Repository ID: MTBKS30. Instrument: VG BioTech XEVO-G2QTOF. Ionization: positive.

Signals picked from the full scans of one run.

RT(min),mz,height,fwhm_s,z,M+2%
12.52,245.116,6.0e2,1,-,-
12.52,351.193,4.4e2,1,-,-
12.52,559.087,3.6e2,1,-,-
12.52,236.964,6.2e2,5,-,-
12.52,236.144,5.1e2,1,-,-
12.53,558.097,4.3e2,1,-,-
12.53,245.119,4.0e2,1,-,-
12.53,289.144,3.9e2,2,-,-
12.54,144.984,9.6e2,1,-,-
12.54,236.144,5.7e2,1,-,-
12.54,240.160,3.5e2,1,-,-
12.54,335.198,3.5e2,2,-,-
12.55,536.167,5.6e2,2,-,-
12.55,289.138,4.9e2,2,-,-
12.56,240.158,6.3e2,1,-,-
12.57,349.180,4.1e2,2,-,-
12.57,171.149,5.7e2,4,-,-
12.57,236.140,4.6e2,1,-,-
12.58,240.161,5.1e2,2,-,-
12.58,225.164,4.2e2,1,-,-
12.58,254.151,5.8e2,1,-,-
12.59,146.980,9.8e2,4,-,-
12.59,130.159,9.3e2,3,-,-
12.59,200.128,6.4e2,4,-,-
12.59,171.149,4.5e2,3,-,-
12.59,240.160,6.6e2,4,-,-
12.59,557.092,3.6e2,1,1,30
12.60,335.192,3.6e2,2,-,-
12.61,202.181,6.0e2,2,-,-
12.61,349.174,4.1e2,3,-,-
12.61,234.964,6.3e2,6,-,-
12.62,236.963,6.1e2,5,-,-
12.62,335.200,4.1e2,1,-,-
12.63,289.139,5.2e2,2,-,-
12.63,202.184,5.6e2,2,-,-
12.64,146.984,3.9e2,1,-,-
12.64,104.107,8.7e2,7,-,-
12.64,146.979,5.8e2,1,-,-
12.64,124.084,4.8e2,1,-,-
12.64,289.146,3.6e2,1,-,-
12.65,351.193,4.7e2,2,-,-
12.65,254.156,5.3e2,2,1,-
12.65,202.180,5.1e2,4,-,-
12.66,245.111,6.1e2,1,-,-
12.66,184.133,8.2e2,7,-,-
12.66,335.200,4.5e2,2,-,-
12.67,349.177,3.9e2,1,-,-
12.67,234.962,5.6e2,1,-,-
12.68,234.967,4.4e2,1,-,-
12.70,236.144,4.8e2,4,-,-
12.70,184.128,4.1e2,1,-,-
12.70,351.188,5.2e2,1,-,-
12.70,111.091,4.4e2,1,-,-
12.70,236.962,6.1e2,6,-,-
12.70,171.149,6.0e2,4,-,-
12.70,365.175,4.0e2,1,-,-
12.71,335.195,3.7e2,2,1,-
12.72,200.125,4.9e2,1,-,-
12.72,367.180,4.8e2,0,-,-
12.73,124.087,1.0e3,7,-,-
12.73,289.141,5.5e2,3,-,-
12.73,234.964,6.5e2,1,-,-
12.73,349.184,3.6e2,1,-,-
12.73,245.116,5.3e2,3,-,-
12.73,351.192,4.3e2,2,-,-
12.74,236.145,4.7e2,3,-,-
12.74,200.125,4.5e2,1,-,-
12.74,234.961,5.6e2,2,-,-
12.76,245.115,5.6e2,1,-,-
12.76,349.174,3.9e2,1,1,-
12.76,289.140,4.9e2,1,-,-
12.76,146.981,5.8e2,2,-,-
12.76,351.190,3.7e2,1,-,-
12.77,184.132,3.7e2,1,-,-
12.77,975.548,9.3e2,1,-,-
12.77,158.116,7.2e2,1,-,-
12.77,391.050,4.7e2,1,-,-
12.77,169.045,4.4e2,1,-,-
12.77,441.114,9.3e2,1,-,-
12.77,125.972,9.3e2,1,-,-
12.77,153.033,8.5e2,1,-,-
12.77,203.562,7.5e2,1,-,-
12.77,182.019,6.3e2,1,-,-
12.77,341.901,5.8e2,2,-,-
12.77,471.239,5.4e2,1,-,-
12.77,249.122,5.3e2,0,-,-
12.77,121.065,4.9e2,1,-,-
12.77,228.008,4.7e2,1,-,-
12.77,345.916,4.2e2,1,-,-
12.77,158.080,3.7e2,1,-,-
12.77,118.087,3.5e2,1,-,-
12.78,335.072,8.7e2,1,-,-
12.78,132.530,7.1e2,1,-,-
12.78,226.014,6.3e2,0,-,-
12.78,113.102,6.1e2,2,-,-
12.78,353.086,5.9e2,1,-,-
12.78,249.045,4.9e2,1,-,-
12.78,132.138,4.8e2,1,-,-
12.78,98.960,4.6e2,1,-,-
12.78,366.105,4.1e2,1,-,-
12.78,91.008,4.0e2,1,-,-
12.78,441.107,3.5e2,1,-,-
12.78,109.521,9.4e2,2,-,-
12.78,425.158,5.8e2,1,-,-
12.78,180.991,3.8e2,1,-,-
12.78,355.105,3.6e2,1,-,-
12.78,976.535,3.5e2,1,-,-
12.78,343.923,8.3e2,1,-,-
12.78,110.520,5.8e2,1,-,-
12.78,160.027,5.2e2,1,-,-
12.78,221.991,5.1e2,1,-,-
12.78,397.043,3.8e2,1,-,-
12.78,177.096,3.5e2,1,-,-
12.78,127.038,7.1e2,1,-,-
12.78,145.050,6.9e2,1,-,-
12.78,491.059,3.7e2,1,-,-
12.78,487.227,9.8e2,1,-,-
12.78,183.962,6.8e2,2,-,-
12.78,236.990,4.8e2,1,-,-
12.78,85.029,4.4e2,1,-,-
12.78,241.053,4.1e2,1,-,-
12.79,220.539,9.3e2,1,-,-
12.79,137.963,6.7e2,2,-,-
12.79,399.044,6.6e2,1,-,-
12.79,225.194,5.2e2,1,-,-
12.79,257.940,4.2e2,1,-,-
12.79,161.023,3.5e2,1,-,-
12.79,148.060,1.0e3,2,-,-
12.79,200.025,7.7e2,1,-,-
12.79,182.023,4.4e2,1,-,-
12.79,221.537,4.4e2,1,-,-
12.79,648.203,3.7e2,1,-,-
12.79,180.537,3.6e2,0,-,-
12.79,280.014,3.4e2,1,-,-
12.79,147.075,4.6e2,0,-,-
12.79,173.129,4.3e2,2,-,-
12.79,278.019,4.3e2,1,-,-
12.79,355.101,3.8e2,1,-,-
12.79,95.044,3.5e2,1,-,-
12.79,176.969,3.5e2,1,-,-
12.79,152.035,6.6e2,1,-,-
12.79,283.983,6.4e2,2,-,-
12.79,160.024,5.9e2,1,-,-
12.79,354.094,4.2e2,1,-,-
12.79,73.530,3.8e2,1,-,-
12.79,94.546,7.2e2,1,-,-
12.79,125.983,6.6e2,1,-,-
12.79,231.971,4.6e2,1,-,-
12.79,153.958,4.2e2,3,-,-
12.79,334.910,4.1e2,1,-,-
12.79,132.033,3.8e2,2,-,-
12.80,507.185,4.6e2,2,-,-
12.80,497.260,4.3e2,1,-,-
12.80,295.885,3.4e2,1,-,-
12.80,154.966,8.3e2,2,-,-
12.80,99.969,6.1e2,1,-,-
12.80,284.909,5.5e2,1,-,-
12.80,180.006,5.2e2,2,-,-
12.80,113.519,4.4e2,2,-,-
12.80,98.960,4.0e2,1,-,-
12.80,196.991,3.5e2,1,-,-
12.80,114.016,9.9e2,1,-,-
12.80,99.512,8.8e2,2,-,-
12.80,174.957,8.1e2,2,-,-
12.80,92.004,5.1e2,1,-,-
12.80,117.959,5.0e2,2,-,-
12.80,304.893,4.6e2,1,-,-
12.80,331.044,4.2e2,1,-,-
12.80,158.986,9.4e2,3,-,-
12.80,289.980,8.5e2,2,-,-
12.80,153.961,4.9e2,2,-,-
12.80,332.918,4.6e2,1,-,-
12.80,203.974,3.7e2,1,-,-
12.80,201.976,9.2e2,1,-,-
12.80,176.953,6.2e2,2,-,-
12.80,92.504,5.6e2,1,-,-
12.80,182.022,4.5e2,1,-,-
12.80,91.007,8.0e2,2,-,-
12.80,102.034,6.0e2,3,-,-
12.80,132.532,5.9e2,1,-,-
12.80,302.895,4.7e2,1,-,-
12.80,313.908,4.7e2,1,-,-
12.81,203.969,4.5e2,1,-,-
12.81,113.517,3.5e2,2,-,-
12.81,284.913,7.0e2,1,-,-
12.81,125.986,6.1e2,2,-,-
12.82,154.968,6.2e2,1,-,-
12.82,201.974,5.3e2,2,-,-
12.82,180.002,4.8e2,1,-,-
12.82,81.521,3.6e2,1,-,-
12.84,178.989,6.0e2,1,-,-
12.84,140.955,3.4e2,2,-,-
12.84,154.964,5.7e2,2,-,-
12.84,354.932,4.7e2,1,-,-
12.85,142.993,5.1e2,1,-,-
12.85,179.997,3.9e2,2,-,-
12.85,256.918,5.9e2,2,-,-
12.85,224.989,4.5e2,2,-,-
12.85,141.959,6.3e2,2,-,-
12.86,178.991,6.1e2,2,-,-
12.86,169.977,6.0e2,2,-,-
12.86,131.534,5.7e2,1,-,-
12.86,153.957,3.4e2,1,-,-
12.86,154.967,5.9e2,2,-,-
12.86,149.988,8.5e2,4,-,-
12.86,200.974,3.5e2,1,-,-
12.87,178.994,3.6e2,1,-,-
12.87,158.003,5.6e2,3,-,-
12.87,112.522,3.4e2,1,-,-
12.87,130.491,4.8e2,3,-,-
12.87,140.948,4.3e2,1,-,-
12.88,113.964,3.9e2,1,-,-
12.88,195.996,8.4e2,1,-,-
12.88,178.989,6.2e2,2,-,-
12.88,113.019,4.5e2,1,-,-
12.88,144.982,4.0e2,1,-,-
12.88,128.949,5.2e2,2,-,-
12.88,156.987,5.1e2,1,-,-
12.88,169.977,6.6e2,1,1,-
12.88,125.964,3.9e2,4,-,-
12.88,89.506,8.4e2,2,-,-
12.88,140.951,4.1e2,3,-,-
12.88,141.955,3.7e2,2,-,-
12.89,141.982,4.9e2,1,-,-
12.89,176.951,5.5e2,1,-,-
12.89,174.955,8.5e2,1,-,-
12.89,167.992,4.3e2,1,-,-
12.89,176.954,4.0e2,2,-,-
12.89,172.956,1.0e3,1,-,-
12.90,172.961,4.7e2,1,-,-
12.90,241.877,4.5e2,1,-,-
12.91,256.914,8.4e2,3,-,-
12.91,241.888,7.9e2,1,-,-
12.91,354.838,6.2e2,2,-,-
12.92,160.987,4.4e2,1,-,-
12.92,258.886,5.0e2,1,-,-
12.92,249.913,4.2e2,1,-,-
12.93,165.983,9.4e2,4,-,-
12.93,168.001,6.1e2,1,-,-
12.93,253.909,4.0e2,2,-,-
12.93,341.807,3.6e2,3,1,-
12.94,109.021,3.7e2,0,-,-
12.94,178.990,4.2e2,1,-,-
12.94,144.982,5.9e2,4,-,-
12.94,280.917,3.8e2,1,-,-
12.94,202.953,3.5e2,2,-,-
12.95,90.506,5.3e2,3,-,-
12.96,186.982,3.7e2,1,-,-
12.96,113.017,4.2e2,1,-,-
12.96,182.957,3.6e2,1,-,-
12.97,144.984,4.3e2,2,-,-
12.97,158.005,4.0e2,2,-,-
12.97,109.025,3.8e2,0,-,-
12.97,154.967,5.3e2,5,-,-
12.97,159.963,3.7e2,0,-,-
13.00,195.994,6.4e2,3,-,-
13.00,98.512,7.3e2,3,-,-
13.00,109.022,4.1e2,5,-,-
13.01,110.521,6.7e2,8,-,-
13.02,180.989,4.0e2,3,-,-
13.02,183.982,3.9e2,1,-,-
13.02,159.966,5.1e2,3,-,-
13.02,158.002,3.8e2,1,-,-
13.03,199.987,5.5e2,2,-,-
13.03,126.972,7.5e2,4,-,-
13.03,186.980,4.4e2,2,-,-
13.03,180.986,3.9e2,1,-,-
13.04,282.913,4.7e2,2,1,-
13.04,180.989,3.5e2,1,-,-
13.05,156.964,3.8e2,1,-,-
13.05,195.993,5.5e2,5,-,-
13.05,159.970,4.2e2,1,-,-
13.05,158.002,4.7e2,1,-,-
13.06,183.985,4.3e2,1,-,-
13.06,199.987,5.9e2,1,-,-
13.06,111.983,4.1e2,5,-,-
13.06,241.878,3.7e2,1,-,-
13.07,202.951,6.4e2,4,-,-
13.07,159.964,5.8e2,2,-,-
13.07,183.988,5.3e2,1,-,-
13.07,182.962,5.7e2,2,-,-
13.07,241.884,6.2e2,1,-,-
13.07,154.966,6.1e2,6,-,-
13.07,143.958,3.7e2,3,-,-
13.09,126.969,3.8e2,1,-,-
13.09,199.990,6.5e2,1,-,-
13.09,159.967,5.8e2,2,-,-
13.09,241.887,5.6e2,1,-,-
13.09,97.968,4.2e2,4,-,-
13.09,156.968,4.6e2,2,-,-
13.10,159.963,4.9e2,1,-,-
13.10,126.974,4.0e2,1,-,-
13.11,182.961,5.4e2,1,-,-
13.11,139.962,4.5e2,1,-,-
13.11,172.956,3.6e2,1,-,-
13.11,126.970,4.8e2,1,-,-
13.11,186.981,4.4e2,2,-,-
13.11,223.987,4.1e2,2,-,-
13.11,183.991,3.6e2,0,-,-
13.12,241.882,5.4e2,2,-,-
13.12,139.965,3.9e2,1,-,-
13.12,156.965,5.3e2,3,-,-
13.13,186.984,3.7e2,1,-,-
13.13,140.995,3.4e2,1,-,-
13.13,199.987,6.2e2,6,-,-
13.13,139.961,4.6e2,1,-,-
13.13,169.971,9.4e2,1,-,-
13.14,156.968,4.0e2,1,-,-
13.14,186.979,4.2e2,1,-,-
13.15,154.967,5.8e2,3,-,-
13.15,182.963,5.6e2,1,-,-
13.16,159.966,7.5e2,3,1,-
13.16,142.960,4.7e2,4,-,-
13.17,156.970,4.9e2,1,-,-
13.17,143.963,3.6e2,1,-,-
13.18,195.992,3.5e2,4,-,-
13.18,156.966,5.7e2,3,-,-
13.19,199.988,5.8e2,2,-,-
13.19,143.956,4.3e2,2,-,-
13.19,96.961,5.9e2,4,-,-
13.20,241.884,4.4e2,2,-,-
13.20,156.967,6.7e2,3,-,-
13.20,169.981,3.9e2,1,-,-
13.20,169.970,5.5e2,0,-,-
13.21,159.966,7.0e2,3,-,-
13.21,184.989,5.7e2,1,-,-
13.21,111.982,3.7e2,1,-,-
13.22,202.951,4.3e2,3,-,-
13.22,131.969,3.9e2,1,-,-
13.22,182.961,4.0e2,1,1,-
13.23,183.989,3.7e2,1,-,-
13.23,154.994,7.1e2,1,-,-
13.24,159.968,6.2e2,1,-,-
13.24,97.968,6.0e2,3,-,-
13.25,169.976,8.9e2,3,-,-
13.25,202.950,4.4e2,2,-,-
13.26,143.956,3.5e2,2,-,-
13.27,169.977,8.2e2,5,-,-
13.27,156.967,4.3e2,2,-,-
13.27,241.887,3.6e2,0,-,-
13.28,258.885,5.0e2,2,-,-
13.28,199.987,4.9e2,4,-,-
13.29,142.961,5.3e2,2,-,-
13.29,182.964,5.3e2,3,-,-
13.29,98.511,3.8e2,1,-,-
13.30,156.965,4.9e2,3,-,-
13.31,182.962,5.6e2,1,-,-
13.31,145.929,3.6e2,3,-,-
13.31,169.980,5.8e2,1,-,-
13.31,154.965,4.0e2,2,-,-
13.33,159.966,8.4e2,5,-,-
13.33,258.891,4.4e2,1,-,-
13.33,142.959,6.0e2,1,-,-
13.33,183.987,4.1e2,1,-,-
13.34,184.983,6.0e2,3,-,-
13.35,258.885,3.7e2,3,-,-
13.35,143.959,7.4e2,10,-,-
13.35,182.961,3.5e2,3,-,-
13.36,142.961,5.5e2,2,-,-
13.36,199.991,4.1e2,1,-,-
13.37,184.986,6.8e2,8,-,-
13.38,159.961,5.8e2,1,-,-
13.38,154.962,4.2e2,0,-,-
13.39,145.931,3.8e2,1,-,-
13.40,97.969,6.9e2,2,-,-
13.40,184.988,6.2e2,1,-,-
13.40,89.507,3.8e2,1,-,-
13.40,199.988,3.7e2,2,-,-
13.41,258.884,4.5e2,1,-,-
13.41,163.940,5.7e2,4,-,-
13.42,202.955,3.5e2,1,-,-
13.42,139.963,6.5e2,9,-,-
13.42,154.967,3.8e2,1,-,-
13.43,169.975,4.9e2,1,-,-
13.43,142.959,5.2e2,1,-,-
13.43,107.950,3.6e2,2,-,-
13.44,171.994,4.2e2,3,-,-
13.44,184.984,9.6e2,1,-,-
13.44,142.962,5.8e2,7,-,-
13.45,110.020,4.0e2,2,-,-
13.46,258.887,4.4e2,1,-,-
13.46,182.962,3.8e2,3,-,-
13.46,142.957,4.5e2,1,-,-
13.46,163.939,4.9e2,3,-,-
13.47,159.964,6.0e2,1,-,-
13.48,156.964,3.7e2,6,-,-
13.50,184.985,5.4e2,3,-,-
13.50,117.937,4.6e2,1,-,-
13.50,182.962,3.4e2,6,-,-
13.52,163.937,4.7e2,2,-,-
13.52,142.958,4.5e2,3,-,-
13.53,145.929,4.5e2,4,-,-
13.54,258.884,3.8e2,2,-,-
13.55,159.967,1.0e3,13,-,-
13.55,184.987,5.7e2,2,-,-
13.55,107.950,4.4e2,3,-,-
13.56,117.935,5.5e2,6,-,-
13.56,184.983,5.1e2,1,-,-
13.60,159.968,9.9e2,2,-,-
13.61,159.964,6.0e2,1,-,-
